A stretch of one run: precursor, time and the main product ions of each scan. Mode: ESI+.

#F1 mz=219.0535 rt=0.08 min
84.960: 73 | 89.060: 81 | 129.022: 65 | 136.931: 242 | 141.958: 85
147.032: 305 | 154.941: 1000 | 161.012: 72 | 172.943: 107 | 172.952: 771
173.048: 262 | 190.962: 80 | 191.058: 612 | 219.053: 141

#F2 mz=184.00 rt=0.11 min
84.960: 1000 | 101.950: 81 | 102.970: 275 | 113.964: 123 | 117.980: 58
119.960: 96 | 120.981: 58 | 125.986: 403 | 137.971: 53 | 141.958: 41
143.996: 118

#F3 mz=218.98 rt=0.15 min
84.960: 76 | 89.060: 67 | 129.022: 65 | 136.931: 236 | 141.958: 78
147.032: 283 | 154.941: 1000 | 172.943: 104 | 172.952: 790 | 173.048: 238
177.957: 76 | 190.962: 89 | 191.059: 593 | 195.968: 52

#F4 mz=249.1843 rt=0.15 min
84.960: 84 | 118.078: 199 | 133.101: 49 | 145.017: 51 | 150.067: 127
160.124: 91 | 161.096: 1000 | 162.099: 99 | 176.119: 73 | 184.969: 69
231.101: 44

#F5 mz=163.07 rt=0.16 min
57.071: 75 | 82.014: 635 | 84.960: 338 | 89.060: 197 | 100.025: 1000
102.970: 96 | 105.034: 454 | 118.035: 60 | 119.054: 63 | 121.958: 59
123.040: 86 | 125.986: 51 | 145.017: 42 | 145.065: 55

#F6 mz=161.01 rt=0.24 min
84.960: 1000 | 101.950: 49 | 102.970: 288 | 117.070: 44 | 119.002: 43
119.960: 66 | 119.988: 41 | 120.981: 68 | 125.986: 209 | 133.065: 86
143.996: 66

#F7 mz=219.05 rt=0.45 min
84.960: 45 | 89.060: 67 | 136.931: 234 | 141.958: 48 | 147.033: 187
154.941: 1000 | 162.036: 49 | 172.952: 798 | 173.048: 167 | 177.957: 85
190.962: 95 | 191.059: 421 | 195.967: 54 | 219.054: 86

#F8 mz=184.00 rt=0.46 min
84.960: 1000 | 101.950: 48 | 102.970: 284 | 113.964: 171 | 117.980: 49
119.960: 52 | 120.981: 67 | 125.986: 409 | 141.958: 53 | 143.996: 119

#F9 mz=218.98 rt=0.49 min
84.960: 65 | 129.022: 46 | 131.001: 54 | 136.931: 253 | 141.958: 57
147.032: 205 | 148.020: 49 | 154.941: 1000 | 172.952: 827 | 173.048: 170
177.957: 89 | 190.962: 84 | 191.059: 412 | 195.967: 51

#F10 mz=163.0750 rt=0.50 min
57.071: 50 | 82.014: 681 | 84.960: 138 | 89.060: 146 | 100.025: 1000
102.971: 44 | 105.034: 291 | 118.035: 66 | 119.054: 50 | 121.958: 45
123.040: 105 | 163.075: 195

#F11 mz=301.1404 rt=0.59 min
84.960: 155 | 190.915: 202 | 195.958: 105 | 208.925: 123 | 218.910: 892
219.897: 605 | 236.920: 552 | 237.908: 681 | 254.930: 99 | 269.044: 730
270.047: 97 | 283.059: 1000 | 284.063: 147 | 301.140: 182

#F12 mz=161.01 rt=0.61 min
56.965: 42 | 84.960: 1000 | 100.991: 50 | 102.970: 279 | 113.964: 55
117.070: 47 | 119.001: 55 | 119.988: 56 | 120.981: 68 | 125.986: 227
133.065: 93 | 142.017: 43 | 143.996: 60

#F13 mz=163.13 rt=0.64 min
57.071: 53 | 82.014: 602 | 84.960: 42 | 89.060: 154 | 100.025: 1000
105.034: 308 | 118.035: 76 | 121.958: 55 | 123.040: 98

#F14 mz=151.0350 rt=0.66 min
73.065: 65 | 79.018: 40 | 82.014: 293 | 86.993: 157 | 88.005: 40
89.060: 66 | 100.025: 409 | 105.003: 188 | 110.009: 733 | 111.009: 67
128.019: 1000 | 129.019: 91

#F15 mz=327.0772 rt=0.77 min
84.960: 27 | 98.984: 234 | 153.069: 69 | 181.034: 31 | 193.054: 25
204.888: 75 | 214.917: 22 | 222.899: 87 | 229.101: 32 | 233.036: 149
240.907: 26 | 251.046: 61 | 260.112: 28 | 327.077: 1000

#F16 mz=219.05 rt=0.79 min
89.060: 42 | 136.931: 217 | 147.033: 132 | 148.020: 42 | 154.941: 1000
162.036: 44 | 172.952: 833 | 173.048: 97 | 177.957: 93 | 190.962: 78
191.059: 268 | 195.968: 60 | 219.054: 78

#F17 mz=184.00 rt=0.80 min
84.960: 1000 | 101.950: 40 | 102.970: 304 | 113.964: 237 | 117.980: 41
119.960: 48 | 120.981: 70 | 125.986: 408 | 141.958: 69 | 143.996: 117

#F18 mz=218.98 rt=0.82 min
89.060: 50 | 136.931: 226 | 141.958: 44 | 147.033: 149 | 154.941: 1000
172.952: 816 | 173.048: 120 | 177.007: 40 | 177.957: 80 | 190.962: 86
191.059: 312 | 195.967: 56

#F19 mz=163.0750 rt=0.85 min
57.071: 59 | 82.014: 720 | 84.960: 160 | 89.060: 155 | 100.025: 1000
102.970: 47 | 105.034: 320 | 118.035: 65 | 119.054: 41 | 121.958: 55
123.040: 105 | 163.075: 196

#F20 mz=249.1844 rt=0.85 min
84.960: 127 | 118.078: 203 | 125.986: 89 | 133.101: 49 | 145.017: 68
150.067: 123 | 160.124: 95 | 161.096: 1000 | 162.099: 112 | 163.027: 65
176.119: 78 | 179.990: 49 | 184.969: 165 | 203.106: 42

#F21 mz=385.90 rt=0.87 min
74.097: 55 | 84.960: 70 | 158.928: 58 | 186.922: 139 | 188.918: 93
206.929: 69 | 214.917: 1000 | 216.950: 54 | 232.928: 625 | 238.884: 88
250.938: 69 | 256.894: 234 | 274.905: 76

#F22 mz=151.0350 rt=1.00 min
73.065: 76 | 82.014: 277 | 86.993: 159 | 89.060: 71 | 100.025: 393
105.003: 183 | 110.009: 714 | 111.009: 58 | 128.019: 1000 | 129.019: 92

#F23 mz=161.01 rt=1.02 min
56.965: 52 | 60.958: 43 | 84.960: 1000 | 100.991: 57 | 102.970: 291
113.964: 61 | 117.070: 68 | 119.001: 69 | 119.988: 72 | 120.981: 67
125.986: 224 | 133.065: 116 | 143.996: 71

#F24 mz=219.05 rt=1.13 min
136.931: 254 | 147.033: 111 | 154.941: 1000 | 172.952: 844 | 173.048: 97
177.957: 97 | 190.962: 76 | 191.059: 239 | 195.967: 67 | 219.054: 53

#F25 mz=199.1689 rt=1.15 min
69.070: 367 | 74.097: 167 | 76.928: 215 | 96.961: 307 | 106.992: 104
107.950: 109 | 111.117: 203 | 114.971: 196 | 117.954: 233 | 128.951: 1000
135.945: 340 | 135.965: 209 | 158.002: 93 | 158.961: 408

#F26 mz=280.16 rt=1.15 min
57.071: 68 | 149.023: 1000 | 150.026: 180 | 198.939: 122 | 216.950: 293
234.960: 102

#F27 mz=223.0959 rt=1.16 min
113.964: 119 | 141.958: 136 | 149.023: 1000 | 150.026: 71 | 177.054: 136

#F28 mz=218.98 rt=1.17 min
136.931: 259 | 147.033: 93 | 154.941: 1000 | 172.952: 783 | 173.048: 72
177.957: 94 | 190.962: 73 | 191.059: 186 | 195.968: 62

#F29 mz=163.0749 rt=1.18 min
57.071: 51 | 82.014: 653 | 84.960: 89 | 89.060: 122 | 100.025: 1000
105.034: 260 | 118.035: 74 | 123.040: 107 | 163.075: 159

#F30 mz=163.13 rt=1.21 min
57.071: 47 | 82.014: 666 | 89.060: 135 | 100.024: 1000 | 105.034: 254
118.035: 64 | 119.054: 46 | 121.958: 44 | 123.040: 112

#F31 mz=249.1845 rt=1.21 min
84.960: 151 | 118.078: 199 | 125.986: 86 | 145.017: 81 | 150.067: 117
160.124: 88 | 161.096: 1000 | 162.099: 111 | 163.027: 64 | 176.119: 86
179.990: 83 | 184.969: 289 | 191.058: 56 | 202.979: 57

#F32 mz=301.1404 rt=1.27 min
84.960: 198 | 172.942: 110 | 190.915: 196 | 195.958: 123 | 218.910: 1000
219.897: 729 | 236.920: 605 | 236.939: 163 | 237.908: 824 | 269.043: 758
270.047: 129 | 283.059: 954 | 284.063: 183 | 301.140: 197

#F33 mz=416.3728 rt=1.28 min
84.960: 497 | 102.970: 133 | 186.922: 53 | 204.889: 100 | 214.917: 1000
216.950: 113 | 222.899: 151 | 232.928: 762 | 240.910: 49 | 250.939: 177
324.878: 171 | 325.940: 83 | 334.939: 103 | 342.889: 117

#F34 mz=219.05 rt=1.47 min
136.931: 236 | 147.033: 80 | 154.941: 1000 | 172.952: 825 | 173.048: 51
177.957: 97 | 190.962: 93 | 191.059: 166 | 195.968: 57 | 219.054: 41

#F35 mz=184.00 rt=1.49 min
84.960: 1000 | 98.984: 49 | 101.950: 118 | 102.971: 294 | 113.964: 268
119.960: 127 | 120.981: 67 | 125.986: 413 | 137.971: 80 | 141.958: 75
143.997: 116

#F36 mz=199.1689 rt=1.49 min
69.070: 387 | 74.097: 164 | 76.928: 69 | 96.961: 326 | 106.992: 133
107.950: 114 | 111.117: 232 | 114.971: 219 | 117.954: 72 | 128.951: 1000
135.945: 345 | 135.965: 67 | 158.002: 124 | 158.961: 408

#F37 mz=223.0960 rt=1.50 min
113.964: 107 | 141.958: 114 | 149.023: 1000 | 150.026: 71 | 177.054: 131

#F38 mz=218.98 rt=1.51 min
136.931: 230 | 147.032: 78 | 154.941: 1000 | 172.952: 840 | 173.048: 65
177.957: 92 | 190.962: 84 | 191.059: 154 | 195.968: 69

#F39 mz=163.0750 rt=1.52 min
57.071: 52 | 82.014: 645 | 84.960: 110 | 89.060: 148 | 100.025: 1000
105.034: 305 | 118.035: 66 | 121.958: 41 | 123.040: 111 | 163.075: 188

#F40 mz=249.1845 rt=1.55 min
84.960: 131 | 118.078: 231 | 125.986: 103 | 145.017: 103 | 150.067: 123
160.124: 105 | 161.096: 1000 | 162.099: 111 | 163.027: 114 | 166.959: 75
176.119: 84 | 179.990: 112 | 184.969: 441 | 202.980: 101

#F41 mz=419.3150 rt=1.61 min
57.071: 171 | 71.086: 358 | 85.102: 170 | 149.023: 1000 | 150.026: 60
214.917: 95 | 232.928: 58

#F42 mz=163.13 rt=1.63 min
57.071: 44 | 82.014: 644 | 89.060: 110 | 100.025: 1000 | 105.034: 239
118.035: 69 | 123.040: 107

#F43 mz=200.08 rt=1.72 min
55.935: 60 | 69.070: 298 | 74.097: 140 | 76.928: 63 | 96.961: 330
107.951: 121 | 111.117: 174 | 114.972: 206 | 117.935: 66 | 117.954: 68
128.951: 1000 | 135.945: 368 | 146.961: 63 | 158.961: 369

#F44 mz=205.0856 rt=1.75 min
57.071: 73 | 128.951: 42 | 149.023: 1000 | 150.026: 63 | 163.027: 44
163.940: 131

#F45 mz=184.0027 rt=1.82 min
84.960: 1000 | 98.984: 47 | 101.950: 59 | 102.970: 288 | 113.964: 270
119.960: 63 | 120.981: 68 | 125.986: 404 | 141.958: 80 | 143.997: 120

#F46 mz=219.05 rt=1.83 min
136.931: 232 | 147.033: 56 | 154.941: 1000 | 163.947: 52 | 172.952: 842
173.048: 54 | 177.957: 79 | 190.962: 85 | 191.059: 112 | 195.968: 56

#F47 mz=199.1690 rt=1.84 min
55.935: 53 | 69.070: 444 | 74.097: 190 | 96.961: 313 | 106.992: 126
107.951: 117 | 111.117: 239 | 114.972: 211 | 117.935: 60 | 128.951: 1000
135.945: 335 | 146.961: 74 | 158.003: 117 | 158.961: 384

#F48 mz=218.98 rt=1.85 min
136.931: 247 | 147.033: 64 | 154.941: 1000 | 172.952: 852 | 173.048: 56
177.957: 93 | 190.962: 80 | 191.059: 127 | 195.968: 69

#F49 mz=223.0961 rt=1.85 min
113.964: 98 | 141.958: 102 | 149.023: 1000 | 150.026: 64 | 177.054: 129

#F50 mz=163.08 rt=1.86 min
57.071: 64 | 82.014: 663 | 84.960: 133 | 89.060: 168 | 100.025: 1000
102.970: 45 | 105.034: 339 | 118.035: 77 | 119.054: 41 | 121.958: 47
123.040: 116

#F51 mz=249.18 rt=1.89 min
84.960: 128 | 118.078: 206 | 125.986: 90 | 145.017: 65 | 150.067: 129
160.124: 91 | 161.096: 1000 | 162.099: 99 | 163.027: 62 | 166.959: 80
176.119: 73 | 179.990: 105 | 184.969: 447 | 202.980: 92

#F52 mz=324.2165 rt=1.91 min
57.071: 117 | 74.097: 76 | 84.960: 102 | 102.092: 43 | 149.023: 1000
150.026: 71 | 198.890: 55 | 214.917: 89 | 215.095: 67 | 216.900: 81
233.105: 62 | 260.889: 50 | 260.924: 53

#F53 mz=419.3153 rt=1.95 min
57.071: 168 | 71.086: 364 | 85.102: 194 | 149.023: 1000 | 150.027: 88
214.917: 190 | 232.928: 132

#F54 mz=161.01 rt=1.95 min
84.960: 1000 | 101.950: 45 | 102.970: 324 | 113.964: 82 | 117.070: 42
119.961: 53 | 120.981: 86 | 125.986: 226 | 133.065: 97 | 143.997: 70

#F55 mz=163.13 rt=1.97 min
57.071: 88 | 82.014: 656 | 84.960: 82 | 89.060: 223 | 100.025: 1000
105.034: 461 | 107.070: 40 | 118.035: 74 | 121.958: 67 | 123.040: 97
145.064: 62

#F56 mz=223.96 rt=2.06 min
101.950: 107 | 113.964: 96 | 119.960: 116 | 137.971: 75 | 141.958: 98
142.976: 116 | 149.023: 1000 | 150.026: 119 | 160.986: 69 | 177.054: 119

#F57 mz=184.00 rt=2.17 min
84.960: 1000 | 98.984: 43 | 102.970: 275 | 113.964: 313 | 119.960: 52
120.981: 61 | 125.986: 397 | 141.958: 91 | 143.996: 113

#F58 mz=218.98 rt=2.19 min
136.931: 239 | 147.033: 56 | 154.941: 1000 | 163.947: 46 | 172.952: 890
173.048: 48 | 177.957: 69 | 190.962: 77 | 191.059: 131 | 195.968: 49

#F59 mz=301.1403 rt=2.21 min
84.960: 272 | 156.974: 146 | 190.915: 232 | 195.958: 191 | 218.910: 930
219.897: 755 | 236.920: 618 | 236.940: 711 | 237.908: 988 | 254.951: 384
269.043: 645 | 283.059: 1000 | 284.062: 136 | 301.140: 352

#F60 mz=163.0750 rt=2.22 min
57.071: 91 | 82.014: 647 | 84.960: 387 | 89.060: 236 | 100.025: 1000
102.970: 109 | 105.034: 527 | 107.070: 49 | 118.035: 70 | 121.958: 65
123.040: 85 | 125.986: 59 | 145.064: 67 | 163.075: 352

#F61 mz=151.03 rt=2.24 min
73.065: 91 | 82.014: 269 | 86.993: 156 | 89.060: 85 | 100.024: 411
101.025: 44 | 105.003: 198 | 107.086: 42 | 110.009: 699 | 111.009: 63
128.019: 1000 | 129.019: 98 | 132.003: 48 | 135.101: 46

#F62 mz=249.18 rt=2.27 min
84.960: 66 | 118.078: 193 | 150.067: 135 | 160.124: 101 | 161.096: 1000
162.099: 101 | 166.959: 83 | 176.119: 71 | 179.990: 99 | 184.969: 417
185.970: 51 | 202.980: 93 | 203.106: 46 | 231.101: 51

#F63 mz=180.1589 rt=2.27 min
56.966: 1000 | 84.960: 56 | 97.992: 716 | 105.034: 52 | 111.968: 83
116.002: 133

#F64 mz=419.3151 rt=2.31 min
57.071: 198 | 71.086: 359 | 85.102: 154 | 149.023: 1000 | 150.026: 69
214.917: 135 | 232.927: 80

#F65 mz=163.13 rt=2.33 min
57.071: 82 | 82.014: 663 | 84.960: 70 | 89.060: 228 | 100.025: 1000
105.034: 455 | 118.035: 72 | 119.054: 42 | 121.958: 68 | 123.040: 86
145.064: 64

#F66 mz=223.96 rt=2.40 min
101.950: 84 | 113.964: 112 | 119.960: 77 | 137.971: 55 | 141.958: 118
142.976: 89 | 149.023: 1000 | 150.026: 117 | 160.987: 52 | 177.054: 117

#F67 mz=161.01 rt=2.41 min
84.960: 1000 | 102.970: 272 | 113.964: 94 | 117.070: 41 | 120.981: 65
125.986: 216 | 133.065: 100 | 143.997: 68

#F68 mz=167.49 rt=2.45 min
84.960: 1000 | 102.970: 202 | 125.986: 109

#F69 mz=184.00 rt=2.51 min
84.960: 1000 | 98.984: 47 | 102.970: 277 | 113.964: 343 | 120.981: 61
125.986: 392 | 141.958: 108 | 143.996: 107

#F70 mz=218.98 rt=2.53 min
136.931: 226 | 147.032: 57 | 154.941: 1000 | 163.946: 48 | 172.952: 819
177.957: 73 | 190.962: 76 | 191.059: 106 | 195.967: 47

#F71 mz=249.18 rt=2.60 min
84.960: 62 | 118.078: 223 | 150.067: 132 | 160.124: 106 | 161.096: 1000
162.099: 106 | 166.959: 61 | 176.119: 83 | 179.990: 98 | 184.969: 394
185.970: 43 | 202.979: 87 | 231.101: 46

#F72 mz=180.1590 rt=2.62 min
56.965: 1000 | 84.960: 61 | 89.060: 53 | 97.992: 728 | 98.976: 45
105.034: 90 | 111.968: 120 | 116.002: 125 | 116.986: 58 | 139.963: 49

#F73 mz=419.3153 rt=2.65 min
57.071: 201 | 71.086: 355 | 85.102: 182 | 149.023: 1000 | 150.026: 58
214.917: 121 | 232.928: 87

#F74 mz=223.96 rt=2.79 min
101.950: 52 | 113.964: 81 | 119.960: 59 | 141.958: 77 | 142.976: 54
149.023: 1000 | 150.026: 117 | 177.054: 121

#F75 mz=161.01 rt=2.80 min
84.960: 1000 | 102.970: 351 | 113.964: 104 | 117.070: 55 | 119.960: 41
120.981: 86 | 125.986: 239 | 133.065: 121 | 143.996: 70

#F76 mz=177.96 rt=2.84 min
96.961: 41 | 128.951: 107 | 135.945: 65 | 149.023: 1000 | 150.026: 125

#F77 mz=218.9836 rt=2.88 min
136.931: 221 | 147.032: 51 | 154.941: 1000 | 163.946: 50 | 172.952: 874
177.957: 68 | 190.962: 83 | 191.058: 111 | 195.968: 47

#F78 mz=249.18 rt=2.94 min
84.960: 59 | 118.078: 212 | 150.067: 137 | 156.974: 47 | 160.124: 114
161.096: 1000 | 162.099: 96 | 166.959: 76 | 176.119: 72 | 179.990: 81
184.969: 376 | 185.970: 46 | 202.980: 84 | 231.101: 67

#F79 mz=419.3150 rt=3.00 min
57.071: 185 | 71.086: 352 | 85.102: 196 | 149.023: 1000 | 150.026: 57
214.917: 94 | 232.928: 60

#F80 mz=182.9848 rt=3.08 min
72.938: 54 | 98.984: 104 | 105.034: 48 | 113.964: 1000 | 131.974: 78
141.958: 314 | 159.969: 57

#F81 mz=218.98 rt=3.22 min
136.931: 233 | 147.032: 45 | 154.941: 1000 | 163.946: 44 | 172.952: 809
173.048: 44 | 177.957: 64 | 190.962: 86 | 191.059: 109 | 195.968: 50

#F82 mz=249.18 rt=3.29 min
84.960: 41 | 118.078: 242 | 133.101: 48 | 150.067: 146 | 160.124: 119
161.096: 1000 | 162.099: 107 | 166.958: 64 | 176.119: 82 | 179.990: 93
184.969: 341 | 202.980: 80 | 203.106: 40 | 231.101: 42

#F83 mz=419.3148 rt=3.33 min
57.071: 178 | 71.086: 339 | 85.102: 164 | 149.023: 1000 | 150.026: 57

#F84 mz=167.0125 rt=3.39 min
84.960: 1000 | 102.970: 302 | 120.981: 71 | 125.986: 114

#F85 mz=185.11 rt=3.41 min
69.070: 41 | 84.960: 1000 | 102.970: 295 | 107.086: 55 | 120.981: 63
125.986: 343 | 143.996: 111 | 149.132: 45

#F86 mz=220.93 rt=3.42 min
59.050: 45 | 81.070: 47 | 90.977: 1000 | 105.034: 58 | 119.085: 43
133.037: 78 | 146.068: 82 | 161.096: 103 | 161.980: 93 | 175.148: 49
179.981: 76 | 179.990: 492 | 198.001: 54 | 203.179: 52

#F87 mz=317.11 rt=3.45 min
90.977: 51 | 156.076: 70 | 164.920: 156 | 164.930: 199 | 180.894: 1000
180.903: 692 | 186.912: 117 | 190.097: 262 | 202.885: 568 | 215.106: 126
220.108: 51 | 238.118: 185 | 248.882: 91 | 266.892: 93

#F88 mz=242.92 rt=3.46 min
60.081: 142 | 62.982: 73 | 90.977: 273 | 95.086: 75 | 106.951: 1000
107.967: 382 | 141.048: 806 | 141.958: 133 | 154.941: 69 | 172.952: 72
173.096: 139 | 179.990: 129 | 200.121: 426 | 203.051: 65

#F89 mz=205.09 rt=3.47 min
57.071: 54 | 90.977: 182 | 128.951: 66 | 149.023: 1000 | 150.026: 64
163.940: 156 | 164.920: 79 | 164.930: 75 | 186.911: 88 | 188.091: 47

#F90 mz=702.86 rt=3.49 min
90.977: 440 | 158.964: 586 | 226.951: 1000

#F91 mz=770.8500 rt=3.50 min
90.977: 361 | 158.964: 495 | 226.951: 1000

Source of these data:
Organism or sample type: Aspergillus wentii
Mass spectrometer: Q Exactive
Dataset: FAC-MS A terreus
